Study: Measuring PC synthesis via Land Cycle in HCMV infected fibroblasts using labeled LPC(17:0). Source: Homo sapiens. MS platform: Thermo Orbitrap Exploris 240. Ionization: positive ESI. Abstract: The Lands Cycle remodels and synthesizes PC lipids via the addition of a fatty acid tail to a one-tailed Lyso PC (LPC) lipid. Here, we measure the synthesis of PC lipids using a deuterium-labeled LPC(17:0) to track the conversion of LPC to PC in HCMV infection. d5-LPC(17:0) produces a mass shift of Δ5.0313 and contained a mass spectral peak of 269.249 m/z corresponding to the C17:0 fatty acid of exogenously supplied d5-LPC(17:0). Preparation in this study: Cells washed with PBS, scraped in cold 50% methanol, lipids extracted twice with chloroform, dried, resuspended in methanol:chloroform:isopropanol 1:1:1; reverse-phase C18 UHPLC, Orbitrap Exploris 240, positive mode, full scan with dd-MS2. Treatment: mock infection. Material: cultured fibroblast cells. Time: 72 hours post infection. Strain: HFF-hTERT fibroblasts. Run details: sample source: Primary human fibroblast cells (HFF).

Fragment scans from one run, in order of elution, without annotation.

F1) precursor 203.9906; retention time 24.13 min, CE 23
m=203.990;h=100, m=54.909;h=17, m=55.048;h=15, m=93.061;h=15

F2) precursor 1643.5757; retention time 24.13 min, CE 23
m=1109.431;h=100, m=782.514;h=96, m=796.054;h=89, m=178.812;h=85, m=298.743;h=80
m=220.985;h=79, m=158.849;h=79

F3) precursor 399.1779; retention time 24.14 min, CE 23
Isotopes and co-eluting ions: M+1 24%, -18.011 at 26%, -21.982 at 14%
m=399.177;h=100, m=228.971;h=4, m=255.128;h=2, m=130.040;h=2, m=103.867;h=2
m=84.107;h=2, m=95.075;h=2, m=52.940;h=2, m=248.088;h=2, m=114.974;h=2

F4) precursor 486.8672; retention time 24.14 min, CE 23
m=228.968;h=100, m=435.117;h=85, m=364.231;h=81, m=232.188;h=75, m=369.245;h=74

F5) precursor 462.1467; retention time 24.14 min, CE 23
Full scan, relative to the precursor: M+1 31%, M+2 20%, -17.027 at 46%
m=228.959;h=100, m=228.974;h=83, m=173.959;h=52, m=416.042;h=48, m=250.123;h=45
m=300.681;h=43, m=419.749;h=43, m=419.786;h=42, m=160.976;h=40

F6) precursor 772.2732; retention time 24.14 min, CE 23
m=228.966;h=100, m=260.819;h=83, m=617.553;h=79, m=416.015;h=74, m=292.918;h=72
m=90.953;h=67, m=701.604;h=66, m=172.030;h=64

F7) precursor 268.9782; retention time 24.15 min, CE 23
m=80.606;h=100, m=103.536;h=88, m=110.949;h=86, m=222.729;h=86, m=135.606;h=85
m=68.243;h=85, m=120.529;h=83, m=68.072;h=79, m=86.444;h=79, m=147.076;h=77
m=50.763;h=70

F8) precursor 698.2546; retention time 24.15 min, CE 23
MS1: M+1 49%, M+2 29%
m=228.969;h=100, m=86.030;h=69, m=551.395;h=68, m=287.684;h=64

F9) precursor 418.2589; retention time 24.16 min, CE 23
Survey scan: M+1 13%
m=228.961;h=100, m=120.965;h=94, m=86.108;h=92, m=134.983;h=91, m=50.001;h=90
m=411.439;h=87, m=286.013;h=86

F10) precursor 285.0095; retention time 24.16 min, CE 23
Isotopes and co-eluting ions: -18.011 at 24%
m=228.966;h=100, m=152.893;h=16

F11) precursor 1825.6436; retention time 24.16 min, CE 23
m=202.089;h=100, m=162.388;h=74, m=288.762;h=60, m=557.052;h=58, m=237.812;h=56

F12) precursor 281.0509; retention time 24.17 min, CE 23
m=228.961;h=100, m=281.051;h=55, m=203.085;h=37, m=85.063;h=16, m=132.129;h=14
